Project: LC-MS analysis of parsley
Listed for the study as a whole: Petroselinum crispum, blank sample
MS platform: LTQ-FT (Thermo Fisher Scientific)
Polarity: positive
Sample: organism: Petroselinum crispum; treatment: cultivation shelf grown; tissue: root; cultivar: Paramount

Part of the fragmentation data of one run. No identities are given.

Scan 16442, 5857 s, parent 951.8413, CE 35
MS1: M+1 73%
431.0769 14
683.4951 7
691.5117 6
697.7115 45
701.6004 10
707.7321 5
767.6834 5
863.5990 7
891.6813 4
928.2817 4
932.9858 7
933.8130 9
935.4138 34
936.0771 100

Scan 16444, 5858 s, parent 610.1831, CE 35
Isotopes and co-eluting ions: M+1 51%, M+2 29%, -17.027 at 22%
221.0953 6
251.0028 3
267.1136 22
281.1015 11
284.8348 4
355.1482 100
371.0905 4
463.2947 4
549.3764 7
576.9736 4
591.4068 13
592.4156 6

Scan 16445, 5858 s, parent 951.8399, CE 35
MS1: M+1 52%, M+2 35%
373.0551 4
381.4226 4
431.2943 17
433.4007 11
447.0734 4
697.6978 51
701.7094 8
757.4105 6
904.4788 6
905.6043 4
933.8416 9
935.2649 15
935.8933 100
936.5385 4

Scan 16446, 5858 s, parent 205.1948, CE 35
94.9967 17
107.0265 5
108.9815 22
120.9889 15
123.1551 10
135.0247 36
149.0757 100
163.0589 11
177.1869 3
187.0522 3

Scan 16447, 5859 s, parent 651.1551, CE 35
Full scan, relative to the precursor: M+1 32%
271.0991 100
432.7162 3
433.3680 5
519.1904 69
565.2188 3
590.5875 4
591.5128 4
619.3320 6
632.6783 20
633.6732 14

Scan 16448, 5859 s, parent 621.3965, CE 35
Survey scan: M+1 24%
349.1448 8
409.3303 70
410.3364 100
411.3621 13
560.4459 7
561.4469 31
562.5112 10
574.6080 10
575.2828 10
588.6578 6
589.4348 9
593.5429 6
602.5352 38
603.4979 52

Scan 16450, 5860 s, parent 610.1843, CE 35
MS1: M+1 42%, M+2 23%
221.1527 5
267.0239 17
281.1770 10
284.9247 4
355.1553 100
371.1125 4
549.4485 3
591.4995 8
592.4549 4

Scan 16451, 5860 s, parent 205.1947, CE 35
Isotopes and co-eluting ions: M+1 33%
80.9895 4
94.9871 18
106.9840 5
108.9694 22
121.0746 13
123.1101 10
135.1461 36
149.0455 100
163.0574 11
177.1770 3

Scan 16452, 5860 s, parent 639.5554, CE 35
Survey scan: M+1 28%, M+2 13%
205.1817 12
219.0862 9
369.2842 16
371.3485 18
387.1893 54
389.3877 100
390.3571 30
406.8494 97
407.9924 17
429.7256 9
611.6248 21
621.5410 98
622.5196 42
623.5629 9

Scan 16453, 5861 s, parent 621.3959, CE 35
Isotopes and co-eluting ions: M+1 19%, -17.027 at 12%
349.1806 9
391.3058 8
393.3240 10
409.3231 57
410.3502 100
411.3923 20
491.4197 8
533.3865 9
561.3207 40
562.5001 18
576.5471 9
584.4089 10
602.5668 54
603.5198 56

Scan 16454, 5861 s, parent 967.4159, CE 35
531.6428 16
633.3877 23
672.5804 16
679.5258 15
697.8795 21
698.6667 62
700.3229 16
714.8027 20
820.5352 26
831.5607 17
906.6540 18
948.8690 100
950.0136 38
950.8676 74

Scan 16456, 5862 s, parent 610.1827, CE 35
221.1007 5
267.0699 17
268.0799 3
281.1225 9
284.9793 3
355.1457 100
356.1609 28
370.9758 6
592.5837 5
593.5660 4

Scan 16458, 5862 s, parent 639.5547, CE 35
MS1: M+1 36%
205.0881 10
369.3945 18
371.3724 15
387.2778 42
388.7095 31
389.4271 100
390.3188 31
406.4223 17
407.0316 52
408.1299 15
594.6741 12
611.5367 23
621.5349 63
622.5281 43

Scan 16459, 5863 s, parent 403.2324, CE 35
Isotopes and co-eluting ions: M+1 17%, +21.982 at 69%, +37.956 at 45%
134.9951 3
153.0432 7
269.0259 4
272.9694 12
283.2490 4
328.9017 100
357.2166 4
361.0251 13
385.3747 13
387.1130 4

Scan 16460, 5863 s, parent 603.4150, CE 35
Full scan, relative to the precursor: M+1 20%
409.2530 51
410.2997 100
411.4271 12
437.3563 25
517.4931 3
531.2761 4
545.4977 5
547.6345 3
573.5934 4
586.5640 13
587.4458 27

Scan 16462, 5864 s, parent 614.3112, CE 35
267.0772 27
283.2140 22
355.0922 29
356.1230 47
357.1304 84
358.1166 86
359.1068 23
415.4174 95
564.5149 20
567.6953 36
577.1215 21
595.5796 100
596.5818 72
597.4290 54

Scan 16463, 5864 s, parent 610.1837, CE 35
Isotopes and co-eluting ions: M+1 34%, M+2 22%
221.1213 5
267.0314 14
268.0623 4
281.0685 10
355.1084 100
356.1799 23
371.0517 6
593.3894 4

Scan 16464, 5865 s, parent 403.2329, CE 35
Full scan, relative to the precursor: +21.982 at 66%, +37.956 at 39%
151.9550 3
152.9831 8
212.8373 4
268.9036 6
272.9605 12
328.9244 100
357.2953 4
361.0685 12
375.4028 4
385.3129 12

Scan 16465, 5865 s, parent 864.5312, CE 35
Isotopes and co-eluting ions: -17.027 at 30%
329.1803 13
373.3774 8
419.1236 10
445.3710 5
477.2780 26
631.3370 6
639.3024 10
647.5302 7
679.3776 8
743.3718 73
803.3921 6
845.4549 10
846.5204 19
847.3229 100

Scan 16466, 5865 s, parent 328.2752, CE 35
183.0561 3
268.2385 44
284.2142 5
285.2755 7
286.2736 100
300.3033 5
309.2401 17
310.2841 36

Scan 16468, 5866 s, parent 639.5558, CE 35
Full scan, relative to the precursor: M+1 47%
205.0668 8
369.3124 8
371.2156 12
387.1830 30
389.3149 75
406.9954 56
408.2039 5
411.2523 5
459.4156 6
579.5635 11
581.4337 6
611.6447 17
620.7238 38
621.5895 100

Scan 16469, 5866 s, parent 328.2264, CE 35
129.0253 3
183.1383 3
213.1375 4
242.2421 4
249.1237 4
260.2837 4
268.2381 40
270.2315 12
284.2060 7
286.2934 100
300.3430 3
309.2245 44
310.2720 41

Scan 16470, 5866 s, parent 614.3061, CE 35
267.1739 17
269.2093 18
355.1760 33
356.1779 57
357.1000 100
358.1113 89
359.2499 40
415.3761 55
553.4708 25
554.4617 18
595.4062 68
596.6381 54
597.4863 67
598.4037 17

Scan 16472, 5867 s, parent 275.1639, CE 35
175.0973 3
204.0103 100
205.0927 6

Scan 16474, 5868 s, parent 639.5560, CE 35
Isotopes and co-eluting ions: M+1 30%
369.3849 14
371.2319 20
387.2109 28
388.7946 16
389.4506 75
404.8176 7
406.7994 69
428.4971 8
579.4293 8
609.4999 8
611.6484 23
620.4690 24
621.5187 100
622.4319 8

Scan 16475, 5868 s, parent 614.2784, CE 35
355.0120 38
356.0862 46
357.0722 100
358.1603 80
359.1458 35
415.1973 54
553.5457 34
555.6519 23
567.5563 25
568.7639 18
595.4689 82
596.4420 42
597.3766 61
598.3522 17

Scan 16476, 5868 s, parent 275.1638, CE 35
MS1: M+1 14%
204.0394 100
205.1372 5

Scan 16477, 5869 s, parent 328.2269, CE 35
128.9885 4
142.9965 3
155.1370 3
213.0097 5
228.0930 4
249.2348 7
268.2955 42
270.3298 9
284.2221 5
286.2681 100
300.3256 4
309.2410 49
310.2898 58

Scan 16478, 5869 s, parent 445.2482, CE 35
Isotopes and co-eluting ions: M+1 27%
196.1708 19
261.2004 16
273.2184 17
306.0784 22
307.2113 100
371.2575 29
372.3398 32
373.3137 34
383.3683 55
391.3122 37
399.3240 49
426.3458 21
427.3059 61
429.3053 38

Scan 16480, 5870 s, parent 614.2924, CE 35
253.0612 17
355.1344 28
356.1375 45
357.1105 100
358.1172 84
359.2215 49
415.2215 70
483.3517 17
553.5153 23
567.6077 32
568.5869 16
595.4813 98
596.4594 43
597.3840 54

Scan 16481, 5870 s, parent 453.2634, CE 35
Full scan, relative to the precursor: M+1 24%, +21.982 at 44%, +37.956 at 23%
147.1380 7
183.1525 5
197.1650 5
211.2437 6
243.0893 49
257.1028 32
283.1218 10
393.3277 11
395.3285 6
403.2436 11
407.3635 7
417.3090 17
421.3713 91
435.3714 100

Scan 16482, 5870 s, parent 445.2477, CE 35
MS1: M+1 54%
196.0568 20
306.1382 21
307.1976 100
358.3425 20
371.3003 26
372.3306 27
373.2893 22
374.3811 20
383.3382 56
391.2815 51
399.3726 46
427.3234 56
428.3865 17
429.1130 48

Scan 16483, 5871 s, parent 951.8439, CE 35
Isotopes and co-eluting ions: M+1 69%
431.3361 13
447.1225 3
449.2361 4
683.2352 7
697.6495 38
698.7382 7
701.6267 7
934.6761 4
935.8628 100
936.8694 60

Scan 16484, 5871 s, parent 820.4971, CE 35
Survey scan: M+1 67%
353.3105 5
475.3765 4
595.1920 9
635.4885 11
644.7054 5
655.4277 5
659.6307 4
699.3406 70
745.5557 13
757.5475 4
761.6672 5
801.6700 12
802.5775 21
803.4096 100

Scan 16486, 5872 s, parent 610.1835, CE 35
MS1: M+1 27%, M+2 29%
221.0731 7
222.1594 4
267.0186 23
268.0331 9
269.0345 8
281.2074 10
282.1473 6
355.1752 100
356.1173 100
357.1749 43
372.1210 6
577.8730 5
593.5201 12
594.5093 6

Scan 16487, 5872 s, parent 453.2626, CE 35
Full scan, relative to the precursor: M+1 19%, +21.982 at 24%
147.1047 8
183.0856 7
243.1329 53
257.2150 41
283.0735 11
365.2449 6
393.3041 13
395.3047 9
403.3293 6
407.4042 8
417.4235 15
421.2969 100
434.5104 16
435.3849 94

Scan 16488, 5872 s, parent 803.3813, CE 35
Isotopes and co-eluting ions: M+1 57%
271.0744 100
355.1638 4
403.2248 3
605.6478 4
607.0245 7
625.4313 3
651.4456 4
653.4017 7
670.7980 4
671.4042 59
744.6602 5
745.8458 4
784.7337 12
785.6401 17

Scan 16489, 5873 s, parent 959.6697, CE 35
366.9674 17
577.8600 16
595.3292 21
631.3911 16
725.9608 19
741.5187 17
827.3021 21
840.5886 18
855.7050 23
867.4299 26
914.1296 53
914.8712 28
940.7195 76
941.8489 100

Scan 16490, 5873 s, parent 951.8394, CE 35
431.2382 12
432.3249 6
447.2375 5
449.1764 5
683.4511 9
697.6346 62
698.6262 16
701.5159 17
717.4756 6
830.7907 6
934.1994 9
935.3857 42
936.0052 100
936.9507 56

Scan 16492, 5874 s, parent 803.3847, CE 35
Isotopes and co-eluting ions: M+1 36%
271.1572 100
625.5785 3
653.5322 5
670.9258 8
671.5261 44
743.2958 4
771.0737 3
784.5816 8
785.5808 14

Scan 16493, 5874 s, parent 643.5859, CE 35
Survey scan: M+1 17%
391.1401 13
392.3188 9
471.4158 9
513.3297 11
555.2715 7
556.6819 8
582.4833 8
583.5616 11
585.7296 18
596.9553 10
599.5688 10
611.2929 8
625.3270 100
626.4786 19

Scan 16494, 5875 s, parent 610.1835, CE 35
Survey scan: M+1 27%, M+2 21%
221.1556 8
267.0237 17
268.0526 13
269.1390 8
281.0703 10
282.1063 8
355.0876 78
356.0728 100
357.1021 49
371.0251 5
371.9814 5
577.8222 5
593.5071 11
594.4681 7

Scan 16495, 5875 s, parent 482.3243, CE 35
267.1644 5
283.2145 12
341.3927 80
408.4109 5
421.3416 7
423.4271 4
424.2648 5
433.2909 4
436.4327 7
446.3512 4
451.3076 10
463.6822 30
464.3614 100
465.2601 50

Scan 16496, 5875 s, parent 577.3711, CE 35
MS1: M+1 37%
221.1586 35
238.9812 16
281.1728 41
355.1978 64
477.4898 16
489.1637 34
515.5064 18
517.5773 25
518.6932 24
519.4995 21
531.4888 17
541.4549 23
558.5950 71
559.4147 100

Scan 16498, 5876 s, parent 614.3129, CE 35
267.9623 22
269.0266 28
355.1513 31
356.1479 67
357.1795 100
358.2211 84
359.1477 49
415.3004 35
553.3766 18
567.5934 20
578.4098 21
595.4101 78
596.3173 54
597.3489 71

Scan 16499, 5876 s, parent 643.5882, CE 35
341.2303 15
409.3691 23
451.4981 17
513.3907 30
544.7945 17
555.4619 21
569.4114 22
596.7490 16
597.5245 31
599.5035 19
611.4884 21
624.8937 49
625.5101 100
626.5472 27

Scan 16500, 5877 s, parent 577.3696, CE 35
221.1520 22
281.0989 44
355.1733 59
415.0493 27
447.2659 17
488.8712 18
489.5330 15
515.5271 14
517.5142 26
518.8969 23
519.5894 23
533.1097 18
558.4759 53
559.5628 100

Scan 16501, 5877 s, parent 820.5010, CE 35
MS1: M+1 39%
329.3855 6
477.2908 6
521.3812 4
595.4368 11
635.5229 4
649.5334 4
667.5635 4
698.8181 5
699.4586 45
759.4932 10
773.6163 5
785.4166 6
801.8561 10
803.2056 100

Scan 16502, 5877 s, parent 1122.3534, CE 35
766.1527 10
870.4149 8
875.7539 8
879.1077 14
889.9448 21
890.8383 23
927.5366 9
977.2322 9
990.1465 100
991.0253 32
1075.5957 12
1084.0261 10
1093.4900 8
1103.7970 30

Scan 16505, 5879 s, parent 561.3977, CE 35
393.3624 100
394.4542 16
421.3441 6
423.2174 10
431.2368 8
473.3268 15
500.8351 9
501.6594 9
503.3802 20
515.4832 7
525.4514 7
542.4755 32
543.4337 74
544.3184 7

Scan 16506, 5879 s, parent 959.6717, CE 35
379.4548 18
629.3595 14
639.2785 14
668.8996 15
717.7788 14
740.9246 35
770.6912 13
884.8248 24
887.8029 15
895.6451 17
898.1556 18
923.1012 17
940.7592 69
941.6470 100

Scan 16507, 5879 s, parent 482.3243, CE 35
283.1915 18
310.1911 4
331.3676 4
341.3565 64
351.3032 4
363.4242 3
421.3237 7
422.4036 5
423.4785 5
424.3918 7
451.4156 9
459.5497 4
464.3439 100
465.3160 37

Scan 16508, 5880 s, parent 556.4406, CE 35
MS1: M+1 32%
176.9635 4
283.1733 4
371.3221 100
510.8494 4
537.9687 9
538.5887 12
539.2601 37

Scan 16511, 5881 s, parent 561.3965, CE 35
393.2858 100
394.4606 17
403.2892 9
417.4711 5
498.4731 6
500.4194 7
501.2800 9
502.5191 7
503.4908 23
515.3416 6
517.4218 8
530.4584 6
542.5959 18
543.4278 65

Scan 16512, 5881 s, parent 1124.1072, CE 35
427.4949 35
495.5273 24
524.5880 64
641.7123 22
660.9602 18
791.2498 39
935.7153 61
971.7250 39
993.3362 39
994.3899 25
1062.5817 19
1098.2078 27
1105.4823 100
1106.3097 19

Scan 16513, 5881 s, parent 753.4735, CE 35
469.5437 21
479.5825 19
493.4429 19
514.6190 28
655.6446 19
667.4581 31
693.6193 25
707.5214 24
709.1625 24
717.5787 39
721.5140 24
734.8113 100
735.7494 79
736.5767 35

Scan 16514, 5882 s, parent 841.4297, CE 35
391.0646 39
469.3215 59
511.5255 39
528.7599 48
535.3019 35
659.6400 31
687.7866 34
751.6712 35
784.0738 36
795.4573 40
797.9067 58
809.1411 40
822.5563 100
823.5820 80

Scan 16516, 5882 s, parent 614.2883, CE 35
267.0826 24
268.9911 18
355.2435 32
356.1772 65
357.0901 100
358.1076 96
359.1708 32
415.2526 30
530.6216 15
567.5848 16
577.4780 17
595.3250 95
596.3550 55
597.3916 45

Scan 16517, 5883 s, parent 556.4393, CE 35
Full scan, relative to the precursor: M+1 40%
220.9589 3
371.2850 100
507.2634 4
509.5782 4
537.6688 4
538.4714 12
539.2401 22

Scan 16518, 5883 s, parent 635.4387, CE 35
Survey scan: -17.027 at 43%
409.2725 64
425.3611 10
493.4628 9
494.6625 4
574.3316 4
575.4992 8
576.5873 4
577.5136 6
591.4701 3
603.5172 7
616.6356 43
617.5011 100
618.3837 5

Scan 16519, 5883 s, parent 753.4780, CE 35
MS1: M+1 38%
422.8621 16
565.4249 13
581.2505 9
608.3837 11
622.6927 9
679.1071 10
684.2159 9
693.7923 17
694.9578 9
695.7809 16
707.5771 20
709.5839 13
734.6145 38
735.5733 100

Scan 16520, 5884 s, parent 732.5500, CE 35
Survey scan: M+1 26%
265.1038 9
353.3369 9
433.2427 8
537.5410 13
547.5421 16
550.6132 11
574.5887 12
588.4804 8
671.4687 15
674.5338 10
686.7831 8
695.3488 10
714.1894 48
715.2509 100

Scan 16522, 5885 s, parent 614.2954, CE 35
269.1442 22
271.1948 14
355.1331 35
356.1517 42
357.0966 100
358.2006 62
359.1589 55
415.2542 19
483.3873 15
555.1407 14
567.6859 25
595.3605 69
596.4885 66
597.4192 38

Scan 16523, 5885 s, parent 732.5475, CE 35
353.2974 7
520.1347 7
546.8746 7
554.2075 10
564.6641 7
589.4547 7
658.3112 8
663.3924 7
672.5834 9
673.7198 8
687.7407 6
713.6287 11
714.3212 27
715.2199 100

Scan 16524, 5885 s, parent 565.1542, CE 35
253.1915 6
271.1773 100
349.2176 3
403.3792 4
433.2498 53
435.3519 4
477.3455 8
491.4061 4
505.3835 7
507.2253 4
520.7482 6
537.5844 5
546.4437 18
547.4680 30

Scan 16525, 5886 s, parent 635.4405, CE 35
409.2823 45
425.3503 12
493.4091 16
494.4549 7
547.3959 4
574.4355 4
575.4968 6
576.3569 4
589.4832 5
599.6679 6
603.5143 9
616.6197 34
617.5069 100
618.4741 5

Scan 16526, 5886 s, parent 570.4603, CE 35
176.9063 7
220.9259 11
371.3362 100
495.3265 6
507.3427 8
510.5488 10
521.2994 7
534.5059 7
537.4396 19
538.3694 33
539.3215 18
551.5079 38
552.4505 38
553.4444 58

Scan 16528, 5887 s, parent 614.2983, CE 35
269.1166 15
282.2897 17
283.1428 11
355.1669 27
356.0688 46
357.0551 100
358.1225 88
359.1089 34
553.5855 14
567.3614 14
569.4854 13
595.4389 48
596.3420 50
597.3105 42

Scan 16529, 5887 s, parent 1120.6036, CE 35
496.5745 58
563.3844 67
665.7766 60
694.7640 75
730.4914 87
742.0153 61
766.6146 52
811.6176 69
814.7704 90
929.5610 86
1076.8580 73
1099.6830 73
1101.9491 100
1102.8920 86

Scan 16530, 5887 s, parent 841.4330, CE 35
413.1538 32
653.6748 41
711.3489 60
723.4675 38
751.6867 26
753.6989 27
776.4360 36
781.8298 49
783.4990 26
795.2044 34
805.2493 45
808.4471 29
822.5500 99
823.2497 100

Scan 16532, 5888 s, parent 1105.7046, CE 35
480.4967 28
681.5278 34
711.7146 49
751.4926 58
796.8752 34
833.9799 100
834.7678 37
871.9998 66
925.4971 32
929.5533 72
939.0450 46
976.1218 38
1073.7120 45
1087.0405 94

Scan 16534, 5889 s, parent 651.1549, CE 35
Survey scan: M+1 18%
271.0861 100
409.4811 4
433.2740 5
475.3214 4
519.2530 57
565.1293 6
619.5141 4
632.5080 24
633.5175 14

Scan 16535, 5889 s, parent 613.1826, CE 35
221.0652 6
267.0261 21
268.0840 8
269.0486 15
281.2032 8
283.0593 9
355.0691 55
356.2343 62
357.0754 100
358.1240 21
567.4656 6
581.4597 6
594.7392 17
595.5805 14

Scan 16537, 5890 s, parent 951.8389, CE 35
391.4009 5
431.1482 9
511.8342 4
544.3649 4
620.7696 6
683.4614 4
697.5861 40
701.5028 8
778.3759 4
823.3406 5
861.1661 8
933.5682 20
935.2867 30
936.0332 100

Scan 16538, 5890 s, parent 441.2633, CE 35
213.1519 9
239.1588 22
247.1849 15
257.2010 14
275.1921 18
297.2746 17
367.4383 11
368.0602 12
381.2942 11
383.3221 9
395.2312 10
405.2362 35
422.7487 38
423.3630 100

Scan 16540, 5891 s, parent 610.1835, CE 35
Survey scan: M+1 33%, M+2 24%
220.9565 4
267.0092 20
281.1310 10
355.0923 100
370.9951 4
591.5085 6

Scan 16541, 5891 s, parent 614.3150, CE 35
268.1110 14
269.1220 17
282.1236 14
355.0975 36
356.1079 52
357.0385 100
358.1079 83
359.2043 41
567.2613 20
581.3206 20
582.2813 14
595.5452 56
596.7006 54
597.5538 39

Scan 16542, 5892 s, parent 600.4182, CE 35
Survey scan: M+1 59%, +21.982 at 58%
311.1185 16
360.3676 20
379.3582 28
407.4211 37
411.3738 16
415.2685 65
439.4080 84
440.3069 14
563.6421 30
564.4550 16
567.4194 30
581.4363 80
582.5102 100
583.2855 47

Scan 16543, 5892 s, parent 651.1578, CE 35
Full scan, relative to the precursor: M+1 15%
271.0734 100
403.1947 3
409.4213 7
433.2210 5
519.2567 67
521.3911 3
565.0994 3
593.5067 3
632.6520 17
633.5232 16

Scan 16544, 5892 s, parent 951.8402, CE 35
421.4641 4
431.3693 8
447.6807 4
609.4749 4
683.3470 4
697.5876 21
698.8474 4
701.5373 5
703.7875 4
747.8634 5
891.5706 5
906.7231 4
933.6814 29
935.8204 100

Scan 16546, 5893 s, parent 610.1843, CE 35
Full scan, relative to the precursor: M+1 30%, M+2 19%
221.1317 5
267.0305 22
281.1155 11
285.0405 3
355.1320 100
371.0416 4
591.4078 3
592.5280 4

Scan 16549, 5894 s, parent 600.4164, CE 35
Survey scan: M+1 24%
269.3287 24
365.4148 32
379.3107 22
407.3034 28
415.3044 73
439.2402 37
539.5772 18
541.4196 24
553.6583 27
564.7986 23
567.4006 50
581.6049 69
582.4005 100
583.4608 41

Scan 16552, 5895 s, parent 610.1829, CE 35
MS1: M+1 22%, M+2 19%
221.1419 7
266.9968 19
268.0545 5
281.1158 9
355.0710 100
356.1465 30
371.0170 6
576.8508 3
593.0294 3

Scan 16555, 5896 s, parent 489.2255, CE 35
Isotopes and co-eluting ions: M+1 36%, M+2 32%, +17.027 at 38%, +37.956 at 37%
207.1229 5
229.1786 6
265.1439 5
293.1132 16
359.2684 4
369.2498 11
383.2715 23
401.0758 100
429.3917 11
430.4290 11
431.4171 10
461.2294 5
470.3852 18
471.3508 39

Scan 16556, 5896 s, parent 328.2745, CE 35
128.9837 8
155.0766 7
213.2402 7
249.1328 7
250.2366 6
268.2627 22
270.2290 7
282.2909 7
285.3582 7
286.3294 59
291.2101 6
300.2915 6
309.2246 72
310.2783 100

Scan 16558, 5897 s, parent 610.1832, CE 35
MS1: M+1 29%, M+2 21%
221.1105 5
266.9869 17
267.9366 4
281.0908 11
284.8485 3
355.1016 100
356.0765 30
371.0062 4
592.7145 4

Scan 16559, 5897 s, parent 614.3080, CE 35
269.1489 14
355.2132 24
356.1848 39
357.1932 100
358.1110 69
359.2327 33
415.4102 16
425.3665 15
555.4087 15
567.6013 21
581.2117 13
595.4526 43
596.4305 34
597.3940 38

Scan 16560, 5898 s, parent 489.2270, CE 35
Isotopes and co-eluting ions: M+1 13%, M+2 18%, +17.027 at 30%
185.1454 6
207.0904 8
209.0824 10
229.1389 10
233.0295 6
247.1950 9
265.1812 9
293.1181 27
369.2634 18
383.2242 29
401.1058 100
429.4004 11
470.3773 17
471.3601 34

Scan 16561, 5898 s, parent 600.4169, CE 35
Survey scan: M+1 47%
237.2641 18
255.2828 22
273.2698 16
327.3574 17
347.1910 26
365.2670 25
415.3568 36
541.5412 18
549.4427 22
555.4720 16
564.5273 43
567.5566 15
582.6648 99
583.5364 100

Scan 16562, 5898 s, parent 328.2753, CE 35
129.0060 6
143.0818 5
155.1002 5
227.1823 7
228.1572 5
249.1559 7
250.2964 6
268.3012 27
270.3156 7
282.2895 8
286.3291 47
300.3424 6
309.3384 67
310.2996 100

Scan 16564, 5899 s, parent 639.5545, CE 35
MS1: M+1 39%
205.0037 16
369.3472 13
371.3099 18
387.2454 29
389.3770 100
406.9714 61
553.3361 8
579.5473 8
603.3679 9
607.3677 11
611.6520 21
620.7806 40
621.5937 85
622.5408 10
